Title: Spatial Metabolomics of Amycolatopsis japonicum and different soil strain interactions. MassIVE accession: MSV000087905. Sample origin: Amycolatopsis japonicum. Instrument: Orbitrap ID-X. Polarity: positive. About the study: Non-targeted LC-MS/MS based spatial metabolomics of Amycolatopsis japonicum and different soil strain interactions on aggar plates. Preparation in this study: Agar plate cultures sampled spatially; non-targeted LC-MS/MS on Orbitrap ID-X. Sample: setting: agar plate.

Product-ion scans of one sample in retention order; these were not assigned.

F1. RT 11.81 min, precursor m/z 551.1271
strong (>30%): 315.227 90.976
medium (5-30%): 415.152 383.214 158.964
weak (<5%): 315.270 415.213 295.314 164.148 403.123 151.979

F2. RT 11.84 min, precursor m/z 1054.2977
strong (>30%): 355.069 299.062 221.085 356.070 149.045 239.095 359.028 225.043 281.051 300.063
medium (5-30%): 285.010 429.088 360.028 430.088

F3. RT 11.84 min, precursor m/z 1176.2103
strong (>30%): 149.045 789.889 966.031 877.960 221.085 534.971 669.956 803.943 788.890 460.952 239.095 418.996 535.971
medium (5-30%): 668.955

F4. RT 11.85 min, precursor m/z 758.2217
strong (>30%): 299.062 359.028 281.051 149.045
medium (5-30%): 415.037 355.070 429.088 221.084 239.095 341.018 503.107 225.043 344.976 167.055

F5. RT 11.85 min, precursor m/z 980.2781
strong (>30%): 299.062 355.070 359.029 429.090 221.085 149.045 281.052 239.095 225.043
medium (5-30%): 341.018 415.038 285.010 503.109 167.055

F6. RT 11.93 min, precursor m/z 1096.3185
strong (>30%): 560.522 559.517
medium (5-30%): 135.078 123.057
weak (<5%): 121.900

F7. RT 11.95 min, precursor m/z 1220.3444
strong (>30%): 355.069 359.028 299.062 285.010 429.089
medium (5-30%): 371.101 341.018 149.044 281.051 225.043 268.978 223.064 239.095 344.976

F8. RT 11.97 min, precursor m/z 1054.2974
strong (>30%): 355.069 299.062 356.069 221.084 149.045 239.095 281.051 359.027 225.043 300.062
medium (5-30%): 429.088 285.010 360.028 415.035

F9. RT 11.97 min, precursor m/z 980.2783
strong (>30%): 299.062 359.028 355.070 221.084 149.044 281.051 225.043 239.095 429.089 356.071 300.062 360.028 430.090
medium (5-30%): 341.018

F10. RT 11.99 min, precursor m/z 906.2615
strong (>30%): 355.070 359.029 429.090 299.062 221.084 239.095 149.045 225.043
medium (5-30%): 285.010 341.019 281.052 167.056 415.039 344.976

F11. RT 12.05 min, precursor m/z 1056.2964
strong (>30%): 355.069 299.062 221.084 149.045 239.095 359.027 281.051 356.069 225.043 357.067 285.010
medium (5-30%): 429.088 300.062 167.055

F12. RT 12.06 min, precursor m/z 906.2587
strong (>30%): 355.070 359.028 429.089 430.090 356.070 299.062 221.084 149.044 360.029 239.095 225.043 281.051 341.018 285.010

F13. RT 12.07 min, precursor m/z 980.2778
strong (>30%): 299.062 149.045 355.070 221.085 359.028 281.052 239.095 225.043 429.089 431.087 300.063 356.070 360.029
medium (5-30%): 301.061

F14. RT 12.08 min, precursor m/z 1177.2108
strong (>30%): 789.891 149.045 877.961 221.085 966.030 788.890 669.957 418.996 239.096 534.972 535.973 167.056 460.953 803.945

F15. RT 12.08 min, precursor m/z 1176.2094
strong (>30%): 788.895 149.046 876.966 965.037 534.975 221.086 668.961 418.998 460.955 802.947 239.097 742.980
medium (5-30%): 594.943 167.057

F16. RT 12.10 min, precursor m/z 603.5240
strong (>30%): 603.521
medium (5-30%): 89.059 133.085 90.063
weak (<5%): 134.089 418.263 355.350 356.118

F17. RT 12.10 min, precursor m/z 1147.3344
strong (>30%): 355.070 356.070 359.028 285.010 299.062 360.028
medium (5-30%): 149.044 429.089 371.100 430.090 341.018 281.051 357.066 300.062

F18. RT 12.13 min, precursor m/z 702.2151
strong (>30%): 89.061 133.088 355.075
medium (5-30%): 503.314 359.034 223.067 285.015 299.067 177.115 429.096 371.107 87.045 281.056 341.023

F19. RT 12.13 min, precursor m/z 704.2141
strong (>30%): 89.061 133.088 357.074 355.075
medium (5-30%): 361.032 356.076 223.067 285.015 359.034 299.067 431.095 371.107 91.058 373.105

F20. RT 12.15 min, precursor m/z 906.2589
strong (>30%): 355.069 429.088 359.028 299.062 221.084 239.095 149.045
medium (5-30%): 341.018 285.010 225.043 281.051 415.036 167.055 418.994

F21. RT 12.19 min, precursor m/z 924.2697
strong (>30%): 355.070 359.028 285.010 299.062 429.089 371.101
medium (5-30%): 341.018 281.052 223.064 149.045 268.979 445.120 225.043 167.055

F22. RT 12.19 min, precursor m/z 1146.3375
strong (>30%): 355.069 359.028 356.070 285.010 299.062
medium (5-30%): 360.028 371.101 429.088 281.051 149.045 286.010 357.067 430.088 300.062

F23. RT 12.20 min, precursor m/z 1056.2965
strong (>30%): 355.070 299.062 221.084 149.045 239.095 359.028 281.052 356.070 225.043 357.068
medium (5-30%): 285.010 429.089 300.063 301.060

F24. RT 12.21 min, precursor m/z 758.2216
strong (>30%): 299.062 281.051 359.028 149.045 355.069
medium (5-30%): 429.088 415.036 221.084 239.095 341.017 344.976 503.107 225.043 167.055

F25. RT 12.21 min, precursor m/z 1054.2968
strong (>30%): 355.069 299.062 221.084 359.028 239.095 281.051 149.045 225.043
medium (5-30%): 429.088 285.010 415.035 341.017 167.055 344.975

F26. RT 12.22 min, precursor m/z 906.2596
strong (>30%): 355.069 429.088 359.028 299.062 221.084 239.095 149.045
medium (5-30%): 225.043 341.017 285.010 281.051 167.055 415.036 418.995

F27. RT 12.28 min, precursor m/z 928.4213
strong (>30%): 356.068 534.546 355.069 244.181 134.041

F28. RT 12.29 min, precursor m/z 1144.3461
strong (>30%): 355.069 359.028 285.010 299.062
medium (5-30%): 429.088 371.101 341.017 281.051 149.044 268.978 225.042 445.119 223.063 344.975

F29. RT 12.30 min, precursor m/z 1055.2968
strong (>30%): 149.045 355.070 299.063 357.068 221.085 356.071 301.061 225.043 239.095 359.029 300.063 281.052 361.026 285.011

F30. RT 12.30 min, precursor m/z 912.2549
strong (>30%): 357.068 361.027 431.088 433.086 358.068 432.087 301.060 221.085 359.066 149.045 363.026 223.082 356.071 241.093

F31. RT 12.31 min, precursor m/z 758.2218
strong (>30%): 299.062 359.028 281.051 149.045 355.070 415.036
medium (5-30%): 429.088 221.085 503.107 341.017 344.976 239.095 225.043 167.055

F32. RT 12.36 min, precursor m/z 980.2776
strong (>30%): 299.062 221.085 355.070 359.029 149.045 239.095 429.089 225.043 281.051
medium (5-30%): 300.063 301.060 360.029 431.087 357.069

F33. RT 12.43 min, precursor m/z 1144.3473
strong (>30%): 355.070 359.028 285.010 299.062 429.089
medium (5-30%): 371.101 281.052 341.018 149.045 268.979 225.043 445.120 223.064 415.036

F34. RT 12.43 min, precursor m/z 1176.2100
strong (>30%): 149.045 790.889 221.085 967.031 239.096 878.959 167.055 460.952 418.997 534.971 670.955 804.941 789.889
medium (5-30%): 788.890

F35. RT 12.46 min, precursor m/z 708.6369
strong (>30%): 89.061 495.274 551.338 133.088 663.464 607.401 439.211
medium (5-30%): 327.206 177.115 117.092 87.045 383.144 85.102 239.150

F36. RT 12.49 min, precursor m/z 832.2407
strong (>30%): 355.069 299.062
medium (5-30%): 221.084 281.051 239.095 285.010 149.045 359.028 415.036 225.043 429.088 344.976 341.018 167.055

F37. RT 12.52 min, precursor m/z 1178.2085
strong (>30%): 149.045 790.887 221.085 878.959 239.095 460.952 167.055 967.031 418.997 534.971 670.953
medium (5-30%): 864.909 299.062 536.969

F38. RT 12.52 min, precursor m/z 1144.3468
strong (>30%): 355.069 359.028 285.010 299.062 429.088
medium (5-30%): 371.101 341.017 281.051 149.045 268.978 225.043 445.120 223.064 167.055

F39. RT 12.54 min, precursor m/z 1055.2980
strong (>30%): 355.069 299.062 221.085 356.070 149.045 239.095 359.028 281.051 225.043
medium (5-30%): 285.010 300.063 429.088 360.028 167.056

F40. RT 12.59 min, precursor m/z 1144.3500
strong (>30%): 355.069 359.028 285.010 299.062 429.089
medium (5-30%): 371.101 281.051 341.017 149.044 268.978 225.043 445.120 223.063
weak (<5%): 167.055

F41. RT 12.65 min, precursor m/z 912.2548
strong (>30%): 357.069 431.089 361.027 301.061 433.087 358.069 432.089 359.067 223.083 149.045 221.085 356.071 363.024 241.093

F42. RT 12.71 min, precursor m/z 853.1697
strong (>30%): 94.911 681.529 196.813 94.905 235.228 243.940 257.725 110.006

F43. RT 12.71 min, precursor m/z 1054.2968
strong (>30%): 355.069 299.062 221.084 356.070 149.045 239.095 359.028 225.043 281.052 300.062
medium (5-30%): 285.010 360.028 429.088 430.090

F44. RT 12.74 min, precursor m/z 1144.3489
strong (>30%): 355.070 359.028 285.010 299.062 429.089
medium (5-30%): 371.101 341.018 281.052 149.045 268.978 225.043 445.120 223.064 415.037

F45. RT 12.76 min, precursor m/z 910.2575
strong (>30%): 357.068 431.087 361.026 355.070 221.085 149.045 356.070 299.062 301.060 239.095 360.029 359.028 430.090 225.043

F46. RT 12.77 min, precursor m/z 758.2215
strong (>30%): 299.062 359.028 281.051 149.044 355.069 415.036
medium (5-30%): 429.088 221.084 239.094 344.976 341.017 225.043 503.107 167.055

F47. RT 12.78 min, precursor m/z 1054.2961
strong (>30%): 355.069 299.062 221.084 149.045 239.095 281.051 225.043 359.028 356.070 357.067
medium (5-30%): 285.010 300.062 429.088 167.055

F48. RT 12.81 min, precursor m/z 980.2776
strong (>30%): 299.062 355.070 359.029 149.045 221.085 239.095 281.052 225.043 913.212 300.063 430.090 429.088 360.028 356.070

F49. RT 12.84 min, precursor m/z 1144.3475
strong (>30%): 355.069 356.070 285.010 359.028 299.061 357.067 360.028
medium (5-30%): 429.089 149.044 371.100 281.051 286.010 430.090 341.018

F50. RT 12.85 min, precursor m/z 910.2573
strong (>30%): 357.068 431.087 361.026 355.070 149.045 221.085 356.071 301.060 299.062 239.095 359.028 360.028 432.088 430.090

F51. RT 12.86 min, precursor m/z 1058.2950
strong (>30%): 355.070 357.068 149.045 299.063 221.085 239.095 301.060 356.071 225.043 281.051 300.063 361.027 167.055 360.028

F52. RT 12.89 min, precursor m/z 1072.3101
strong (>30%): 355.069 285.010 359.028 299.062 356.071 357.068
medium (5-30%): 281.052 429.089 371.101 149.044 360.029 341.018 268.978 361.027

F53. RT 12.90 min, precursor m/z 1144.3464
strong (>30%): 355.069 359.027 285.010 299.062 429.088
medium (5-30%): 371.100 281.051 341.017 149.044 268.978 225.043 445.119 223.063 373.080

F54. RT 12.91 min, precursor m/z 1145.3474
strong (>30%): 355.069 356.069 285.009 359.027 299.061 357.067
medium (5-30%): 360.028 371.100 429.088 149.044 281.051 361.025 286.010 300.062

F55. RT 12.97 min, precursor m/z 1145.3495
strong (>30%): 355.069 359.028 285.010 299.062 356.070 357.067
medium (5-30%): 429.088 371.100 281.051 341.017 149.044 360.028 268.978 361.026

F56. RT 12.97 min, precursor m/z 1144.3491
strong (>30%): 355.070 359.028 285.010 299.062 429.089
medium (5-30%): 371.101 341.018 281.051 149.045 268.978 225.043 445.120 223.064 415.037

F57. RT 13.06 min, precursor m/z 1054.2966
strong (>30%): 355.070 299.062 221.084 149.045 356.070 239.095 359.028 281.052 225.043 285.010
medium (5-30%): 300.063 429.088 360.028 430.089

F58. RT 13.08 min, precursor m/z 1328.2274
strong (>30%): 149.045 924.872 221.085 239.095 850.856 534.972 460.953 167.056 1026.989 1115.073 1101.019 1012.942 923.874 536.968

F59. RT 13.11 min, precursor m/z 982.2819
strong (>30%): 355.070 299.062 356.071 359.029 285.010 149.045 281.052 360.029
medium (5-30%): 300.063 429.089 430.090 371.102 225.043 221.085

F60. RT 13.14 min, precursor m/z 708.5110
strong (>30%): 495.274 551.338 607.401 663.465 439.211
medium (5-30%): 383.147
weak (<5%): 495.189 708.514 495.148 551.233 551.186 607.287 327.084 496.278

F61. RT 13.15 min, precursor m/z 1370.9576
strong (>30%): 663.452 495.265 551.328 607.390
medium (5-30%): 439.203 708.510 383.140
weak (<5%): 327.078 664.457

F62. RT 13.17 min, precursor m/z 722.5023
strong (>30%): 89.061 327.209 133.089
medium (5-30%): 495.280 89.054 177.116 551.339 283.182 607.402 439.209 663.466 398.284
weak (<5%): 560.811 397.281

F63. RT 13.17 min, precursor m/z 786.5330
strong (>30%): 124.086 495.266
medium (5-30%): 551.328 607.391 439.203 663.453
weak (<5%): 383.140

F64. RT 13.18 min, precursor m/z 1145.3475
strong (>30%): 355.069 357.068 356.070 285.010 359.028 299.062 361.026
medium (5-30%): 360.028 149.045 429.088 371.101 431.088 281.052 287.008

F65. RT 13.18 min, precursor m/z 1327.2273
strong (>30%): 149.045 495.268 221.085 551.331 923.875 849.860 534.973 607.392 239.096 496.272 439.204 460.953 552.335 535.973

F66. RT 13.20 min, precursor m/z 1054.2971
strong (>30%): 355.070 299.062 221.085 359.028 239.095 281.052 149.045 429.089 225.043
medium (5-30%): 285.010 415.037 344.976 341.018 167.055

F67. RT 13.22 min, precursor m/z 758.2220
strong (>30%): 299.062 281.052 359.029 149.045 355.070 415.038
medium (5-30%): 429.090 221.085 239.095 503.108 341.018 344.977 225.043 167.055

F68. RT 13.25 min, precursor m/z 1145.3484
strong (>30%): 355.069 359.028 285.010 299.062 356.070
medium (5-30%): 429.088 357.068 371.101 281.051 149.044 341.018 268.978 360.028 361.026

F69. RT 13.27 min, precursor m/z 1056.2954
strong (>30%): 355.069 299.062 221.084 149.045 239.095 359.027 225.043 356.070 281.051 357.067 285.010
medium (5-30%): 300.062 301.059 429.088

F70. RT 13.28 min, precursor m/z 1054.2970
strong (>30%): 355.069 299.062 221.084 359.028 239.095 149.045 281.051 225.043
medium (5-30%): 429.088 285.010 415.037 341.018 344.976 167.055

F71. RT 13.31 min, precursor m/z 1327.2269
strong (>30%): 149.045 923.876 534.971 849.855 221.085 460.952 937.927 239.095 167.055 848.857 1025.998 1011.945 1114.068 1100.015

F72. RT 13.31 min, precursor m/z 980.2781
strong (>30%): 355.070 299.062 359.028 429.089 285.010 149.044 281.051 221.084
medium (5-30%): 239.095 341.018 225.043 300.062 371.101 167.055

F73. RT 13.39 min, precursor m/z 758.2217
strong (>30%): 299.062 359.028 281.051 149.044 415.036
medium (5-30%): 355.069 429.088 221.084 239.095 341.018 225.043 503.107 344.976 167.055

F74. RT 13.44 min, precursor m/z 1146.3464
strong (>30%): 355.069 359.028 285.010 299.062 356.070 357.067
medium (5-30%): 429.088 371.101 281.051 360.028 149.044 341.018 361.026 268.978

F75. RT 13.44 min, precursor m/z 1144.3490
strong (>30%): 355.069 359.027 285.009 299.061
medium (5-30%): 429.088 371.100 341.017 281.051 268.978 149.044 225.043 223.063 445.119
weak (<5%): 415.036

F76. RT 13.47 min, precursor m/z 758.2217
strong (>30%): 299.062 300.062 149.044 281.051 359.028 360.028
medium (5-30%): 282.052 221.084 430.090 416.037 356.070 504.109 355.070 225.042

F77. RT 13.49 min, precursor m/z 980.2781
strong (>30%): 299.062 355.070 359.029 429.089 221.085 149.045 281.052 239.095 225.043
medium (5-30%): 341.018 415.036 503.108 285.010 167.055

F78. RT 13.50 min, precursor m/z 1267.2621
strong (>30%): 149.045 221.085 239.095 790.888 418.996 225.043 967.026 460.953
medium (5-30%): 878.956 167.055 534.972 668.956 299.062 461.955

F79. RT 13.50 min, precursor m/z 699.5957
strong (>30%): 105.002
medium (5-30%): 429.311 97.102 699.591 85.102 83.086 89.007 111.118
weak (<5%): 357.288 125.134 123.012 375.297 86.991 226.952

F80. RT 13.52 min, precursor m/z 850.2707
strong (>30%): 355.070 357.068 285.010 356.070 299.062 359.028 371.101
medium (5-30%): 361.026 431.087 373.097 149.045 281.051 429.089 223.064

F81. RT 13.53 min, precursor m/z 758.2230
strong (>30%): 299.062 281.051 359.028 149.045
medium (5-30%): 355.069 415.036 429.088 221.084 503.106 341.017 344.976 225.043 239.095 167.055

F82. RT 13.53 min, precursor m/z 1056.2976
strong (>30%): 355.069 299.062 221.084 149.045 239.095 356.070 359.028 281.051 357.068 225.043 285.010
medium (5-30%): 300.063 301.060 429.088

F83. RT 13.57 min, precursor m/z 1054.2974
strong (>30%): 355.069 299.062 221.084 359.028 149.045 239.095 281.051 429.088
medium (5-30%): 225.043 285.010 415.036 341.017 344.976 167.055

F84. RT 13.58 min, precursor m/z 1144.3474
strong (>30%): 355.069 359.028 285.010 356.070 299.062
medium (5-30%): 429.088 371.100 360.028 281.051 430.089 341.017 149.045 268.978 286.010

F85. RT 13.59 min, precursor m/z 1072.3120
strong (>30%): 355.070 359.028 299.062 429.088 285.010
medium (5-30%): 371.101 341.019 281.052 149.044 268.978 445.120 223.064 357.069 225.043

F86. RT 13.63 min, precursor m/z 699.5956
strong (>30%): 105.002
medium (5-30%): 429.314 104.994 97.103 85.103 83.087 111.119
weak (<5%): 89.007 699.603 357.290 375.301 123.013 125.135 85.096

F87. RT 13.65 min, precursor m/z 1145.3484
strong (>30%): 355.069 359.027 285.009 299.061 356.069 357.067
medium (5-30%): 429.088 371.100 281.051 149.044 341.017 360.027 361.026 268.978

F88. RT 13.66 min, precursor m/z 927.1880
strong (>30%): 357.068 358.069 361.028 355.070 356.072 301.061 300.064 287.009 299.063 362.028 285.011 373.102
medium (5-30%): 359.067 431.088

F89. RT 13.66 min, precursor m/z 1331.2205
strong (>30%): 149.045 927.867 221.086 537.968 536.967 167.055 1104.001 941.939 1118.050 851.860 1015.957 852.855 926.866 853.842

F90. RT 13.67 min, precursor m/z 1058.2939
strong (>30%): 221.085 357.068 355.070 149.045 299.062 239.095 301.060 356.071 225.043 281.052 300.063 361.026 359.028 167.056

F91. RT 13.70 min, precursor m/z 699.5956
strong (>30%): 105.002
medium (5-30%): 429.311 97.102 85.102 83.087 89.007
weak (<5%): 111.118 699.600 357.288 375.299 125.134 123.013 107.017 177.024
